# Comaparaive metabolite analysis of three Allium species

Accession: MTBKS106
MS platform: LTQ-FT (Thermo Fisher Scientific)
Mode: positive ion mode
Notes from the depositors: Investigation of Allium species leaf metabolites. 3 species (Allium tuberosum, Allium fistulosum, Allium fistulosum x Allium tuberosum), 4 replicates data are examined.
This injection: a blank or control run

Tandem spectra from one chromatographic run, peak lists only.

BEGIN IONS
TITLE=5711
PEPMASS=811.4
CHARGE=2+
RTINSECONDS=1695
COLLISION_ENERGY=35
308.2 2
439.2 2
456.3 2
538.3 2
609.3 2
626.5 2
665.9 7
666.6 7
671.9 1
680.1 47
681.1 7
691.1 1
722.6 11
723.5 2
727.8 5
736.6 100
737.5 18
780.4 1
787.8 11
788.6 11
789.5 1
793.2 6
794.1 4
795.2 1
801.8 7
994.5 3
1065.5 8
1066.5 4
1067.5 1
1164.6 17
1165.6 8
1166.5 3
1221.5 6
1222.6 4
1223.6 2
1359.7 1
END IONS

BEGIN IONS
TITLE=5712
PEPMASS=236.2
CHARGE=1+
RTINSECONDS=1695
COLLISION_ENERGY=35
86.1 59
87.1 30
151.1 9
166.1 100
221.1 3
END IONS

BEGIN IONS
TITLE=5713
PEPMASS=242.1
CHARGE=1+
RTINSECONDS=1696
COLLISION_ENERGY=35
71.1 13
76.1 10
93.2 9
96.2 10
109.1 5
109.9 11
113.3 6
117.3 14
124.4 9
127.2 6
140.1 6
141.1 10
149.1 12
168.2 6
170.1 5
171.3 10
172.1 9
182.2 19
186.3 6
195.3 10
197.3 12
198.1 9
201.0 100
204.0 39
206.0 10
213.8 39
219.1 8
220.9 40
221.6 21
222.3 11
224.0 67
229.0 6
232.7 24
233.3 21
239.1 9
241.9 11
END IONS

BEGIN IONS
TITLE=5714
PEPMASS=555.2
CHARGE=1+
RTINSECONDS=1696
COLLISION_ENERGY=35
314.3 10
335.0 11
356.2 23
369.1 16
371.0 40
372.1 100
425.6 13
439.9 19
452.2 15
458.1 21
461.5 13
476.0 20
483.0 16
486.0 21
508.8 26
511.2 31
512.2 14
513.6 15
518.0 11
518.9 10
519.9 60
522.9 11
526.2 16
529.9 19
532.8 39
534.7 35
536.1 17
536.9 50
537.5 48
538.3 46
539.4 33
541.3 10
542.9 38
544.0 21
545.3 12
548.4 28
END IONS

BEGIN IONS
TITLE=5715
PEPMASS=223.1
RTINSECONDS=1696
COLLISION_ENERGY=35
207.1 100
209.0 8
END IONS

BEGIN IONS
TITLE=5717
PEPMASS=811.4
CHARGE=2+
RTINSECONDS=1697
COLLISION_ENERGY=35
308.3 3
439.2 2
456.2 2
538.2 1
555.3 2
609.2 2
626.4 2
666.0 12
667.1 2
671.5 2
680.1 47
681.0 10
722.4 7
723.1 6
727.8 3
728.6 3
736.6 100
737.5 17
780.3 2
787.8 13
788.6 10
789.5 2
793.2 7
794.1 4
801.7 6
994.4 4
995.6 2
1065.5 7
1066.5 4
1164.5 17
1165.5 9
1166.6 3
1221.6 6
1222.5 5
1223.5 1
1358.7 1
END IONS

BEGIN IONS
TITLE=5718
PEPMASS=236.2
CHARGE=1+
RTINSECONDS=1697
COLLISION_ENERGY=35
86.1 52
87.2 27
151.1 10
166.1 100
221.2 3
END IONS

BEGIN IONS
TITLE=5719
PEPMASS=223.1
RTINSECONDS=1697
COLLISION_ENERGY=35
207.1 100
209.1 7
END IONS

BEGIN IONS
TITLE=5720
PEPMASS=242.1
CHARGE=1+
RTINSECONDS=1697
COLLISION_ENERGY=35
82.7 17
95.2 6
102.2 11
123.0 9
125.5 19
130.3 7
149.1 18
153.2 6
157.1 11
160.1 6
166.0 21
167.8 29
169.1 10
170.4 7
172.2 17
174.3 7
184.1 14
185.0 29
186.1 14
192.5 7
197.9 26
199.0 20
201.0 100
204.0 36
205.2 14
206.0 17
209.9 10
211.2 19
218.7 8
220.8 32
221.7 29
223.2 7
224.1 87
225.3 21
227.4 15
234.2 56
END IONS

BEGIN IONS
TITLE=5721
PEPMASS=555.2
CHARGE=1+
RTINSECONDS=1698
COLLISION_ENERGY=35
304.0 13
341.1 17
355.1 15
355.9 33
368.9 25
371.2 59
372.1 96
382.5 13
407.5 16
408.6 27
452.5 37
462.2 18
470.0 16
474.3 13
475.1 15
481.6 20
489.2 17
490.5 19
495.0 12
499.0 13
499.7 17
506.7 12
508.5 32
519.7 34
526.6 19
527.6 34
530.6 29
532.9 13
534.2 70
536.4 36
537.4 100
538.4 41
539.5 52
542.9 41
548.1 54
548.8 14
END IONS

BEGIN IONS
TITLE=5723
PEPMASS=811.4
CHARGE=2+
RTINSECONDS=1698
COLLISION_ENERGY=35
308.2 3
421.2 2
439.1 1
456.3 2
538.4 1
555.3 2
665.9 6
666.6 6
680.1 48
681.0 11
722.6 11
723.5 3
727.9 7
736.6 100
737.5 25
788.2 16
789.1 4
793.0 5
793.8 5
794.6 2
801.7 8
802.6 1
994.5 4
995.5 2
1065.5 7
1066.5 4
1067.6 1
1164.5 19
1165.5 10
1166.6 2
1221.5 7
1222.6 5
1223.6 2
1359.7 1
END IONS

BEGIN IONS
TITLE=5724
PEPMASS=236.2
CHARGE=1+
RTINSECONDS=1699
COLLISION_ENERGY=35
86.1 56
87.1 37
151.1 10
166.1 100
221.2 3
END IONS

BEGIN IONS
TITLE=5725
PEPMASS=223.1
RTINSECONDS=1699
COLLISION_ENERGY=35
207.0 100
208.9 6
END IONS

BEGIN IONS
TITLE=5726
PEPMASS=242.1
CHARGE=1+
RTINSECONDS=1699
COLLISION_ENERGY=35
79.2 11
81.3 11
83.4 8
88.2 11
116.3 11
120.9 4
132.3 8
152.0 6
168.0 9
174.3 9
176.9 6
184.5 9
185.3 59
186.1 49
187.2 5
190.7 16
196.3 17
197.0 11
197.9 26
199.4 21
200.5 9
201.1 21
203.9 28
204.8 10
207.2 13
210.1 11
214.1 43
219.1 9
219.9 10
221.4 47
224.2 100
225.3 15
226.2 13
227.2 8
234.5 18
242.1 11
END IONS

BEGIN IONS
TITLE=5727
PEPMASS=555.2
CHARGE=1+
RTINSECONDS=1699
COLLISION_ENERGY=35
294.2 7
315.6 9
355.1 20
356.1 15
363.0 9
371.1 34
371.9 100
401.9 9
452.1 20
453.2 13
454.5 10
455.7 12
462.1 14
469.1 16
474.6 12
476.3 14
478.1 11
483.1 7
492.9 14
494.9 13
495.9 11
498.9 7
509.0 33
512.4 9
519.4 10
530.4 19
531.3 30
534.5 34
536.2 25
537.1 88
538.3 29
539.3 31
542.9 30
545.7 17
546.6 8
548.6 37
END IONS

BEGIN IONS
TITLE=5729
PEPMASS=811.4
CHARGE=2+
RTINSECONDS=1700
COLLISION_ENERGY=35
308.2 5
421.2 2
439.2 3
456.2 3
538.3 3
555.3 2
626.2 2
666.1 19
666.9 4
671.3 2
680.1 85
681.1 14
722.6 21
723.7 3
727.3 3
728.1 7
736.3 93
737.0 100
737.9 8
788.1 29
788.9 7
793.3 10
794.0 9
801.8 12
994.5 7
995.5 3
1065.4 13
1066.5 6
1067.5 2
1164.6 30
1165.5 17
1166.6 4
1221.6 10
1222.6 8
1223.5 3
1358.5 2
END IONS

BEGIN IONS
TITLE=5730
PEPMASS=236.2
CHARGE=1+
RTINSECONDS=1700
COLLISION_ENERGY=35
86.1 56
87.2 30
151.2 10
166.0 100
221.2 4
END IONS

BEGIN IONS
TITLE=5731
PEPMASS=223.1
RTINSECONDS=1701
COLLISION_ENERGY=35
207.1 100
209.0 8
END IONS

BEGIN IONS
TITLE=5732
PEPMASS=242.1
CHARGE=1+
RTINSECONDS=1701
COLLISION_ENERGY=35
75.1 6
96.0 4
115.1 5
116.3 12
122.1 4
133.1 7
135.3 7
138.0 8
149.3 19
158.1 9
167.3 4
171.1 6
177.1 7
178.0 8
180.2 12
186.3 14
192.4 17
196.1 9
198.4 9
199.1 11
200.1 14
201.0 100
203.8 26
205.1 19
206.2 9
208.9 10
213.2 11
214.3 35
215.8 8
221.4 10
223.5 24
224.3 79
228.6 6
232.5 32
234.6 27
239.4 13
END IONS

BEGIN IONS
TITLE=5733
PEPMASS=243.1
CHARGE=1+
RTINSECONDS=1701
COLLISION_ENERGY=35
70.9 7
75.0 4
84.0 4
95.2 4
100.2 4
101.9 14
109.1 5
121.1 4
143.1 9
153.1 6
156.7 7
165.1 8
173.0 13
183.4 4
185.3 6
197.1 22
199.0 6
200.3 14
201.2 4
202.0 28
207.1 16
211.3 7
213.0 8
214.1 13
215.0 13
217.4 4
220.3 16
221.1 15
222.6 30
224.2 8
225.2 100
227.5 16
233.6 11
234.6 36
235.6 29
243.1 12
END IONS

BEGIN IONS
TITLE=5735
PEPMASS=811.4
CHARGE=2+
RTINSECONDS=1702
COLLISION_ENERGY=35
308.3 3
439.1 2
456.2 4
538.2 3
555.4 2
626.4 2
665.7 9
666.6 16
671.3 3
680.1 71
681.0 20
722.6 18
723.4 4
727.3 2
728.1 9
736.4 100
737.1 80
780.5 2
787.8 16
788.6 17
793.2 11
794.0 7
801.7 10
994.4 7
995.4 3
1065.5 10
1066.6 4
1067.6 2
1136.6 2
1164.5 22
1165.5 15
1166.6 7
1221.6 11
1222.7 7
1223.5 2
1358.5 2
END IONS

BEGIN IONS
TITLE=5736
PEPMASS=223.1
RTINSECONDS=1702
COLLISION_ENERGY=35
207.1 100
209.0 7
END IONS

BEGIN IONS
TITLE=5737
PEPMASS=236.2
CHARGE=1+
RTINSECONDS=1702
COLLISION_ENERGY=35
86.1 55
87.2 30
151.2 8
166.1 100
221.1 3
END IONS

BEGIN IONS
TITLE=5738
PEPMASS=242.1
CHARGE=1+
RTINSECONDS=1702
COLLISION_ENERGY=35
72.2 9
81.4 12
95.3 7
102.2 6
111.2 8
123.0 15
131.1 11
134.1 7
134.9 6
138.2 11
150.4 8
157.2 19
157.9 26
159.0 6
172.2 31
180.0 8
195.2 20
196.2 29
199.1 29
199.9 7
201.1 79
204.0 74
205.3 6
206.2 41
209.2 27
210.3 40
212.0 13
214.0 61
218.8 45
220.2 20
221.0 23
223.3 32
224.2 100
228.1 33
233.4 63
234.9 29
END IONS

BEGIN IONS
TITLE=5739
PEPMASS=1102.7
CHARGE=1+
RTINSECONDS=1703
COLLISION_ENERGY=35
339.1 3
340.2 2
356.7 2
391.3 10
485.3 22
486.3 16
487.3 5
504.2 3
505.2 6
514.3 2
515.3 2
536.3 2
599.4 4
607.3 10
608.5 11
617.2 3
632.9 4
647.2 26
648.1 29
665.2 82
666.3 100
746.3 5
833.4 2
834.3 3
835.6 4
875.5 3
876.5 4
891.6 3
892.5 10
893.5 11
970.5 3
971.4 7
989.4 5
1044.4 23
1074.5 3
1084.5 47
END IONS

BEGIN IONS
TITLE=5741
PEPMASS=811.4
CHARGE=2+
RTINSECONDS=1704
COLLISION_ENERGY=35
308.2 4
456.2 2
538.3 2
555.4 2
609.5 2
666.1 19
666.9 4
671.7 2
679.8 39
680.5 43
681.5 3
722.7 19
723.5 3
727.4 3
728.1 7
736.3 95
737.0 100
737.9 7
780.4 3
788.1 30
789.1 8
792.9 6
793.6 14
794.4 3
801.7 9
994.5 5
995.6 3
1065.5 12
1066.5 7
1067.5 3
1164.5 24
1165.5 18
1166.5 5
1221.6 10
1222.6 6
1223.7 3
END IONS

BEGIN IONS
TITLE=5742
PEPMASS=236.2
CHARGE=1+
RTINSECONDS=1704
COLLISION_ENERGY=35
86.1 58
87.1 33
151.1 10
166.2 100
221.1 3
END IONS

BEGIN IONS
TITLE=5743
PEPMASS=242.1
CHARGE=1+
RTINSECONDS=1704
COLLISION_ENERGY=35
95.1 9
123.2 13
131.1 8
138.1 12
145.1 9
149.2 11
151.3 8
158.2 21
165.2 11
166.2 11
168.1 11
171.2 11
172.2 19
176.1 16
182.7 13
184.2 17
185.3 9
196.1 32
200.2 11
201.1 39
204.0 15
205.3 10
206.1 42
209.9 17
211.1 8
212.8 31
215.1 9
219.4 18
220.8 59
221.7 32
223.3 53
224.2 100
225.2 43
227.3 35
230.2 24
233.1 77
END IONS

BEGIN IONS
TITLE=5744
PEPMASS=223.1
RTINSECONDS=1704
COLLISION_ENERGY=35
207.0 100
209.0 7
END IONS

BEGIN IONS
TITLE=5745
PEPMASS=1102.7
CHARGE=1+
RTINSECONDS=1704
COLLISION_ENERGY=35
339.3 7
372.1 3
391.3 6
485.4 18
486.3 22
487.4 5
505.1 3
514.2 3
515.2 4
536.3 3
599.5 3
607.3 10
608.4 8
633.3 7
647.3 16
648.4 31
665.2 75
666.4 100
745.6 3
746.5 5
834.4 4
835.4 3
874.4 3
875.6 3
876.3 3
891.6 11
892.4 10
893.3 15
970.7 3
971.6 9
989.0 8
989.8 4
1044.4 38
1074.4 3
1084.0 15
1084.7 40
END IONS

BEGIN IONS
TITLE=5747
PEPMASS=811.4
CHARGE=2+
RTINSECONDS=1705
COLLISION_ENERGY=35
308.3 3
439.3 2
456.3 3
538.2 2
555.3 2
665.8 8
666.6 6
672.0 1
680.1 52
681.0 10
722.3 8
723.1 9
724.0 2
727.3 2
728.1 4
736.6 100
737.5 24
780.4 2
787.8 11
788.6 11
789.6 1
793.3 5
794.0 5
795.3 2
801.7 7
802.5 2
994.5 3
995.4 3
1065.4 7
1066.5 4
1164.5 16
1165.5 10
1166.6 3
1221.5 7
1222.6 4
1223.6 2
END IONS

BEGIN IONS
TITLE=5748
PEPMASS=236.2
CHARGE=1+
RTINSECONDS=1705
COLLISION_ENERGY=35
86.1 59
87.2 30
151.1 8
166.1 100
221.2 4
END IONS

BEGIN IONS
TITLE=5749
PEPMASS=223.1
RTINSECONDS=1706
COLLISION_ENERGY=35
207.0 100
209.0 6
END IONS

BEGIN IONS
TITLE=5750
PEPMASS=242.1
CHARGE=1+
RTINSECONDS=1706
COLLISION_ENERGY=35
100.1 7
102.0 11
113.2 13
119.2 10
129.3 14
143.1 19
157.2 28
158.0 27
163.1 17
165.1 10
166.1 15
167.2 13
171.4 16
182.1 8
185.2 65
192.3 8
196.2 27
197.2 17
200.1 74
201.0 96
203.4 11
204.0 46
206.3 44
207.1 7
213.2 17
214.1 13
219.2 15
220.2 20
221.1 22
221.7 29
223.1 36
224.3 100
225.2 9
227.8 9
229.3 14
232.4 30
END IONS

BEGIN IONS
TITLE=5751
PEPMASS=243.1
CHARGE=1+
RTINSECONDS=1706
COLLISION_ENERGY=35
88.2 8
97.1 11
102.2 17
126.9 8
142.0 7
143.1 8
155.2 8
159.1 18
169.3 35
171.3 21
173.4 7
177.3 6
183.2 18
187.2 17
193.7 6
197.3 12
198.2 16
199.6 20
200.6 26
201.8 29
206.8 13
209.1 21
213.0 8
214.3 29
215.2 27
217.9 15
220.6 11
222.4 7
224.2 22
225.2 100
226.0 8
227.0 7
231.2 6
233.8 20
234.9 56
235.8 13
END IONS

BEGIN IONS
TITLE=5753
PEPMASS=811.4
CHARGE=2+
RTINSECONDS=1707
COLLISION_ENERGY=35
308.3 3
421.2 1
439.1 1
456.3 3
538.3 2
555.3 2
666.1 10
666.9 2
680.1 46
681.1 9
714.0 1
722.6 12
723.5 2
727.5 4
728.3 3
736.6 100
737.5 23
780.4 2
788.1 22
789.0 5
792.8 4
793.6 9
795.3 2
801.7 8
994.6 4
995.7 2
996.7 1
1065.6 7
1066.5 5
1136.7 1
1164.5 18
1165.6 14
1166.6 6
1221.6 6
1222.6 4
1223.6 2
END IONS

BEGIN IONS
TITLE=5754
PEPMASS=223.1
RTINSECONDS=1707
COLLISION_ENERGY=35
207.1 100
209.0 8
END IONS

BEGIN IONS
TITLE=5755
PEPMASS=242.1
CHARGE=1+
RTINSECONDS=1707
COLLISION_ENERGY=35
71.2 20
88.2 21
93.2 12
112.8 7
120.2 10
136.3 8
137.2 9
147.2 5
149.1 6
150.2 7
157.2 23
165.9 14
168.2 11
183.5 8
185.1 6
196.2 20
197.4 6
199.4 17
201.0 97
204.1 46
205.4 11
206.3 18
207.2 6
210.1 18
213.3 14
214.1 8
217.9 10
218.9 9
221.2 48
223.1 27
224.2 100
225.0 9
229.6 11
232.7 8
234.0 48
235.4 8
END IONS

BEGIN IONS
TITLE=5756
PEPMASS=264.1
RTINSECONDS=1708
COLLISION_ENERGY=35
122.2 1
179.9 4
180.9 3
205.2 1
216.9 1
218.0 7
219.1 2
220.1 1
221.1 3
223.0 3
236.0 5
241.2 2
245.6 4
246.3 12
246.9 6
248.3 6
249.0 100
250.0 2
251.0 4
252.1 1
254.8 2
255.5 1
260.0 2
262.1 1
END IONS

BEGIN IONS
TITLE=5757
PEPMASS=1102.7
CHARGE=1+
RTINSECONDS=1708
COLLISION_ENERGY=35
339.3 5
340.3 4
391.2 4
485.3 21
486.3 17
487.4 8
504.2 2
505.2 4
536.2 6
599.4 3
607.2 7
608.4 14
632.2 2
633.3 4
647.4 24
648.5 33
665.2 77
666.3 100
713.3 2
746.4 6
779.5 5
834.7 3
835.3 3
857.6 2
860.1 4
874.4 4
891.7 7
892.4 7
893.3 9
971.7 6
988.4 2
989.6 10
1044.3 35
1074.3 10
1084.5 52
1085.1 2
END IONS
